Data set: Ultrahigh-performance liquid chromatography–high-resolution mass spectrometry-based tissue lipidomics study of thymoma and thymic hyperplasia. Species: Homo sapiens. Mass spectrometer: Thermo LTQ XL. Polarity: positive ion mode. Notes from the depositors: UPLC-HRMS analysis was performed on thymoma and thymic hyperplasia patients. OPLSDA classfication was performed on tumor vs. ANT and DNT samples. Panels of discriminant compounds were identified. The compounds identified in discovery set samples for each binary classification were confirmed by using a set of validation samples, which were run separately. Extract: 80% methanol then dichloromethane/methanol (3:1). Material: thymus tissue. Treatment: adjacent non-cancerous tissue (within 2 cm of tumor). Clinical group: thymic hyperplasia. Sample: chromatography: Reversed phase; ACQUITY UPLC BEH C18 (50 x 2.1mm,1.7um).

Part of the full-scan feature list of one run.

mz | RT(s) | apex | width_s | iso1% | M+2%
111.091 | 382 | 5.7e4 | 11 | - | -
858.596 | 382 | 7.1e3 | 11 | 58 | 18
770.566 | 382 | 4.2e3 | 13 | 35 | -
832.582 | 383 | 2.5e4 | 11 | 35 | 10
116.143 | 384 | 3.9e4 | 18 | - | -
536.147 | 384 | 4.1e3 | 16 | - | -
132.101 | 385 | 6.8e4 | 11 | - | -
111.091 | 385 | 5.5e4 | 39 | - | -
792.587 | 385 | 3.8e3 | 14 | 72 | -
116.126 | 388 | 3.0e3 | 37 | - | -
324.216 | 389 | 3.3e4 | 43 | 13 | -
661.640 | 389 | 5.9e3 | 81 | 29 | -
464.371 | 389 | 4.2e3 | 32 | - | -
670.530 | 391 | 2.5e4 | 9 | 38 | 17
510.486 | 391 | 7.8e3 | 10 | 29 | -
129.101 | 392 | 3.4e3 | 8 | - | -
673.530 | 392 | 3.2e3 | 7 | - | -
703.630 | 394 | 6.5e3 | 13 | - | -
555.543 | 394 | 3.3e3 | 8 | 39 | -
416.371 | 394 | 2.8e3 | 50 | - | -
430.406 | 395 | 1.6e4 | 108 | - | -
196.866 | 395 | 5.9e3 | 8 | - | -
100.075 | 396 | 5.2e3 | 27 | - | -
773.535 | 397 | 2.9e4 | 11 | 32 | 10
725.553 | 397 | 1.4e4 | 11 | 39 | 10
907.514 | 397 | 7.7e3 | 8 | 28 | -
841.521 | 397 | 4.7e3 | 10 | 51 | -
716.051 | 397 | 3.5e3 | 9 | 67 | -
705.561 | 397 | 2.9e3 | 12 | - | -
175.896 | 398 | 4.9e3 | 13 | - | -
167.154 | 398 | 3.6e3 | 7 | - | -
703.524 | 399 | 6.2e3 | 5 | 44 | -
612.590 | 400 | 3.1e4 | 10 | 28 | -
703.510 | 400 | 7.2e3 | 11 | 40 | -
538.171 | 400 | 3.4e3 | 34 | - | -
703.610 | 401 | 9.5e3 | 10 | - | -
764.521 | 402 | 5.0e4 | 11 | 35 | 8
581.559 | 402 | 8.3e3 | 11 | 36 | -
862.622 | 403 | 3.4e4 | 11 | 45 | 12
536.502 | 403 | 1.8e4 | 10 | 34 | -
614.595 | 403 | 4.5e3 | 17 | - | -
728.262 | 403 | 4.0e3 | 12 | 61 | -
696.545 | 403 | 3.8e3 | 13 | 50 | 40
246.242 | 403 | 3.2e3 | 70 | - | -
783.599 | 406 | 1.2e4 | 7 | - | -
700.232 | 406 | 6.4e3 | 10 | 47 | 59
716.564 | 407 | 1.5e4 | 11 | 35 | -
196.862 | 408 | 6.7e3 | 10 | - | -
899.538 | 408 | 4.6e3 | 13 | - | -
111.055 | 408 | 3.7e3 | 8 | - | -
429.154 | 408 | 3.0e3 | 15 | - | -
729.588 | 409 | 2.0e4 | 13 | 39 | 10
804.547 | 409 | 1.2e4 | 13 | 42 | -
783.637 | 409 | 4.9e3 | 8 | - | -
198.748 | 409 | 4.0e3 | 9 | - | -
870.540 | 409 | 2.9e3 | 12 | - | -
600.379 | 409 | 2.9e3 | 9 | - | -
431.382 | 409 | 2.8e3 | 33 | - | -
790.534 | 410 | 1.8e4 | 12 | 42 | -
592.564 | 410 | 1.1e4 | 10 | 46 | -
195.644 | 410 | 5.4e3 | 14 | - | -
218.138 | 410 | 3.2e3 | 73 | - | -
782.543 | 411 | 2.7e4 | 11 | 48 | 12
782.600 | 411 | 2.5e4 | 14 | 46 | 14
782.505 | 411 | 1.0e4 | 11 | 49 | -
898.533 | 411 | 8.0e3 | 12 | - | -
782.465 | 411 | 5.4e3 | 10 | 43 | -
554.548 | 412 | 4.3e4 | 10 | 31 | 5
782.626 | 412 | 7.1e3 | 9 | 80 | -
794.976 | 413 | 3.4e3 | 50 | - | -
275.277 | 415 | 3.8e3 | 167 | - | -
924.266 | 416 | 1.2e4 | 10 | 81 | 58
952.296 | 416 | 7.3e3 | 9 | 93 | 59
794.956 | 416 | 2.9e3 | 14 | - | -
808.546 | 417 | 5.3e3 | 9 | 41 | -
808.630 | 417 | 4.2e3 | 8 | 50 | -
115.122 | 419 | 5.2e4 | 16 | - | -
132.101 | 421 | 6.8e4 | 36 | - | -
658.621 | 421 | 4.7e3 | 54 | - | -
196.859 | 422 | 6.2e3 | 9 | - | -
112.094 | 422 | 3.0e3 | 4 | - | -
634.538 | 423 | 3.6e3 | 19 | - | -
115.086 | 423 | 3.0e3 | 10 | - | -
150.112 | 425 | 7.0e3 | 17 | - | -
196.861 | 425 | 6.1e3 | 9 | - | -
758.670 | 426 | 9.7e3 | 18 | - | -
758.508 | 427 | 2.3e4 | 16 | 42 | 14
564.533 | 427 | 8.7e3 | 10 | - | -
758.477 | 427 | 7.2e3 | 16 | 73 | -
758.743 | 427 | 5.1e3 | 8 | - | -
759.657 | 427 | 4.6e3 | 14 | - | -
758.782 | 427 | 4.1e3 | 13 | 53 | -
758.352 | 427 | 4.0e3 | 11 | 206 | -
758.326 | 427 | 3.0e3 | 13 | 85 | -
758.287 | 427 | 2.8e3 | 9 | 121 | -
758.629 | 428 | 2.0e4 | 12 | 46 | 11
759.617 | 428 | 1.0e4 | 15 | 21 | -
759.634 | 428 | 9.9e3 | 10 | - | -
758.653 | 428 | 8.3e3 | 13 | 59 | -
758.678 | 428 | 8.3e3 | 14 | - | -
758.455 | 428 | 7.4e3 | 16 | - | -
942.521 | 428 | 5.2e3 | 11 | 53 | -
914.527 | 428 | 4.2e3 | 14 | 60 | -
965.576 | 428 | 3.7e3 | 28 | - | -
758.266 | 429 | 3.3e3 | 7 | 115 | -
189.770 | 429 | 3.2e3 | 13 | - | -
758.859 | 429 | 2.9e3 | 8 | - | -
835.601 | 430 | 4.1e4 | 12 | 23 | -
780.548 | 430 | 2.6e4 | 13 | 42 | -
759.537 | 430 | 2.0e4 | 15 | 24 | -
874.534 | 430 | 1.8e4 | 13 | 43 | 16
189.644 | 430 | 9.7e3 | 15 | - | -
1008.514 | 430 | 4.4e3 | 13 | 52 | -
189.895 | 430 | 4.3e3 | 15 | - | -
769.555 | 430 | 4.2e3 | 8 | 45 | -
759.712 | 430 | 3.7e3 | 13 | - | -
429.147 | 430 | 3.6e3 | 28 | - | -
596.165 | 430 | 3.5e3 | 13 | - | -
758.869 | 430 | 3.4e3 | 8 | - | -
758.276 | 430 | 3.2e3 | 7 | 120 | -
565.536 | 430 | 3.0e3 | 10 | - | -
745.629 | 432 | 1.2e4 | 11 | - | -
196.866 | 432 | 8.9e3 | 11 | - | -
759.480 | 432 | 5.3e3 | 7 | 30 | -
846.539 | 432 | 5.0e3 | 13 | 67 | -
758.233 | 432 | 3.9e3 | 7 | 126 | -
759.688 | 432 | 3.5e3 | 13 | - | -
759.431 | 432 | 3.5e3 | 7 | - | -
758.898 | 432 | 3.0e3 | 8 | - | -
758.218 | 432 | 2.8e3 | 14 | - | -
656.580 | 432 | 2.8e3 | 11 | - | -
758.592 | 433 | 6.3e4 | 14 | 33 | 9
102.091 | 433 | 3.2e4 | 226 | - | -
758.502 | 433 | 1.8e4 | 9 | 58 | -
758.363 | 433 | 3.4e3 | 14 | 209 | -
837.543 | 433 | 3.4e3 | 23 | - | -
758.345 | 433 | 2.9e3 | 15 | 86 | -
758.482 | 434 | 8.2e3 | 7 | 55 | -
273.493 | 434 | 6.3e3 | 13 | - | -
784.642 | 435 | 3.4e3 | 9 | 58 | -
758.421 | 435 | 3.1e3 | 7 | - | -
758.767 | 435 | 3.0e3 | 7 | - | -
746.632 | 436 | 1.0e4 | 5 | - | -
522.594 | 436 | 8.8e3 | 15 | 45 | -
836.539 | 436 | 6.4e3 | 22 | - | -
198.750 | 436 | 4.9e3 | 7 | - | -
806.563 | 437 | 5.5e3 | 12 | 76 | -
785.612 | 437 | 5.4e3 | 12 | 72 | -
900.550 | 437 | 4.4e3 | 10 | 37 | -
314.268 | 437 | 2.9e3 | 21 | - | -
632.605 | 439 | 3.9e3 | 49 | - | -
784.528 | 439 | 3.8e3 | 13 | 43 | -
198.748 | 439 | 3.7e3 | 7 | - | -
784.630 | 440 | 7.7e3 | 8 | - | -
784.516 | 440 | 3.2e3 | 16 | - | -
708.597 | 440 | 3.2e3 | 15 | - | -
682.360 | 441 | 3.2e3 | 48 | - | -
784.649 | 441 | 3.0e3 | 14 | - | -
792.585 | 442 | 1.0e4 | 14 | 57 | 14
768.572 | 442 | 6.2e3 | 9 | 43 | -
775.550 | 442 | 3.0e3 | 13 | - | -
196.857 | 443 | 6.5e3 | 5 | - | -
632.522 | 444 | 3.4e4 | 11 | 32 | 9
198.745 | 444 | 4.3e3 | 21 | - | -
660.554 | 445 | 6.0e4 | 10 | 31 | 6
818.601 | 446 | 9.6e3 | 11 | 47 | -
198.742 | 446 | 4.0e3 | 4 | - | -
798.597 | 449 | 1.1e4 | 13 | 50 | -
796.581 | 449 | 5.3e3 | 18 | - | -
406.915 | 449 | 3.6e3 | 13 | - | -
572.486 | 450 | 1.4e4 | 40 | 30 | -
460.267 | 450 | 1.0e4 | 37 | 23 | -
909.543 | 450 | 3.9e3 | 13 | - | -
924.658 | 450 | 3.8e3 | 9 | 46 | -
957.524 | 451 | 3.4e3 | 10 | 41 | -
861.615 | 451 | 3.1e3 | 8 | - | -
100.511 | 452 | 1.0e4 | 9 | - | -
530.345 | 453 | 1.5e4 | 138 | 32 | -
932.619 | 453 | 8.6e3 | 12 | 56 | 17
196.860 | 453 | 6.3e3 | 23 | - | -
524.501 | 453 | 5.0e3 | 12 | - | -
494.563 | 454 | 1.2e4 | 12 | 33 | -
793.553 | 454 | 3.7e3 | 13 | - | -
280.162 | 455 | 7.4e3 | 82 | - | -
860.611 | 455 | 5.4e3 | 16 | - | -
792.549 | 457 | 7.4e3 | 23 | - | -
722.557 | 457 | 4.5e3 | 13 | - | -
143.154 | 459 | 1.1e4 | 29 | - | -
717.588 | 460 | 5.0e4 | 10 | 30 | 6
437.343 | 461 | 1.3e4 | 103 | - | -
784.557 | 461 | 5.6e3 | 13 | 71 | -
784.532 | 461 | 3.1e3 | 15 | 54 | -
784.653 | 461 | 2.9e3 | 13 | - | -
638.605 | 462 | 1.2e4 | 11 | - | -
784.619 | 462 | 7.2e3 | 16 | 42 | -
151.096 | 462 | 6.6e3 | 50 | - | -
175.163 | 462 | 4.9e3 | 31 | - | -
749.614 | 462 | 4.0e3 | 13 | - | -
356.351 | 462 | 2.9e3 | 144 | - | -
784.633 | 462 | 2.9e3 | 11 | - | -
